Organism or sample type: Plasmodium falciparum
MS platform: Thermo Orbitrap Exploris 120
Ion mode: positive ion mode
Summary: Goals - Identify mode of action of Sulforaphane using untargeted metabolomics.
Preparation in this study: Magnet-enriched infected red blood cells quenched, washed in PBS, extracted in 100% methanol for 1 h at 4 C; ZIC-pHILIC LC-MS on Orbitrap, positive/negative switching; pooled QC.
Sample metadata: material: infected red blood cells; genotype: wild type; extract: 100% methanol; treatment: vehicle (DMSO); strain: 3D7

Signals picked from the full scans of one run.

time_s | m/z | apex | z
1074 | 113.071 | 4.4e5 | -
1074 | 132.102 | 4.2e5 | -
1074 | 247.180 | 4.2e5 | -
1075 | 668.330 | 7.6e5 | -
1075 | 210.185 | 5.4e5 | -
1075 | 636.705 | 5.2e5 | -
1075 | 229.191 | 5.0e5 | -
1075 | 438.369 | 4.1e5 | -
1075 | 231.186 | 3.6e5 | -
1075 | 399.251 | 3.5e5 | -
1076 | 216.232 | 7.7e5 | -
1076 | 365.207 | 6.1e5 | -
1076 | 625.237 | 5.4e5 | -
1076 | 842.345 | 4.8e5 | -
1076 | 720.009 | 4.8e5 | -
1076 | 187.144 | 4.0e5 | -
1076 | 371.327 | 3.5e5 | -
1076 | 316.260 | 3.2e5 | -
1076 | 162.149 | 3.2e5 | -
1077 | 209.165 | 2.6e6 | 1
1077 | 215.175 | 2.3e6 | -
1077 | 343.296 | 2.2e6 | -
1077 | 227.168 | 1.7e6 | -
1077 | 476.330 | 1.3e6 | -
1077 | 172.133 | 6.5e5 | -
1077 | 686.202 | 5.4e5 | -
1077 | 303.207 | 5.3e5 | -
1078 | 227.181 | 1.3e6 | -
1078 | 628.400 | 1.1e6 | -
1078 | 308.280 | 1.1e6 | -
1078 | 475.873 | 6.3e5 | -
1078 | 412.797 | 6.2e5 | -
1078 | 227.200 | 3.7e5 | -
1078 | 340.277 | 3.5e5 | -
1079 | 396.332 | 1.1e6 | -
1079 | 291.253 | 7.8e5 | -
1079 | 703.499 | 7.6e5 | -
1079 | 187.126 | 7.5e5 | -
1079 | 648.229 | 7.5e5 | -
1080 | 248.165 | 1.5e6 | -
1080 | 446.323 | 1.4e6 | 1
1081 | 685.655 | 1.8e6 | -
1081 | 640.905 | 1.4e6 | -
1081 | 229.182 | 1.4e6 | -
1081 | 628.124 | 1.1e6 | -
1081 | 352.306 | 1.1e6 | -
1081 | 612.297 | 1.0e6 | -
1081 | 198.149 | 1.0e6 | -
1081 | 340.273 | 8.8e5 | -
1081 | 440.358 | 8.3e5 | -
1081 | 348.257 | 7.0e5 | -
1081 | 601.181 | 6.3e5 | -
1081 | 679.407 | 5.4e5 | -
1081 | 675.870 | 3.4e5 | -
1082 | 648.500 | 1.9e6 | -
1082 | 632.000 | 1.5e6 | -
1082 | 624.214 | 1.5e6 | -
1082 | 675.648 | 1.3e6 | -
1082 | 640.706 | 1.0e6 | -
1082 | 690.434 | 1.0e6 | -
1082 | 689.535 | 7.9e5 | -
1082 | 646.520 | 6.8e5 | -
1082 | 702.643 | 6.6e5 | -
1082 | 526.373 | 5.8e5 | -
1082 | 500.408 | 5.4e5 | -
1082 | 620.119 | 5.1e5 | -
1083 | 652.231 | 1.3e6 | -
1083 | 644.317 | 1.3e6 | -
1083 | 454.848 | 1.1e6 | -
1083 | 670.867 | 1.1e6 | -
1083 | 666.086 | 8.7e5 | -
1083 | 734.350 | 7.2e5 | -
1083 | 664.419 | 6.4e5 | -
1083 | 612.182 | 5.8e5 | -
1083 | 597.433 | 4.7e5 | -
1083 | 645.308 | 2.9e6 | -
1083 | 636.502 | 1.8e6 | -
1083 | 632.310 | 1.7e6 | -
1083 | 640.406 | 1.6e6 | -
1083 | 627.899 | 1.5e6 | -
1083 | 654.415 | 1.4e6 | -
1083 | 636.312 | 1.4e6 | -
1083 | 670.980 | 1.2e6 | -
1083 | 660.417 | 1.1e6 | -
1083 | 664.510 | 1.0e6 | -
1083 | 627.798 | 9.9e5 | -
1083 | 705.334 | 8.9e5 | -
1083 | 724.789 | 8.0e5 | -
1083 | 715.005 | 7.7e5 | -
1083 | 758.224 | 6.4e5 | -
1084 | 641.006 | 2.1e6 | -
1084 | 632.200 | 2.0e6 | -
1084 | 654.315 | 1.7e6 | -
1084 | 666.199 | 1.6e6 | -
1084 | 698.140 | 1.3e6 | -
1084 | 636.585 | 1.3e6 | -
1084 | 614.390 | 1.1e6 | -
1084 | 729.569 | 1.1e6 | -
1084 | 695.324 | 8.9e5 | -
1084 | 383.296 | 8.4e5 | -
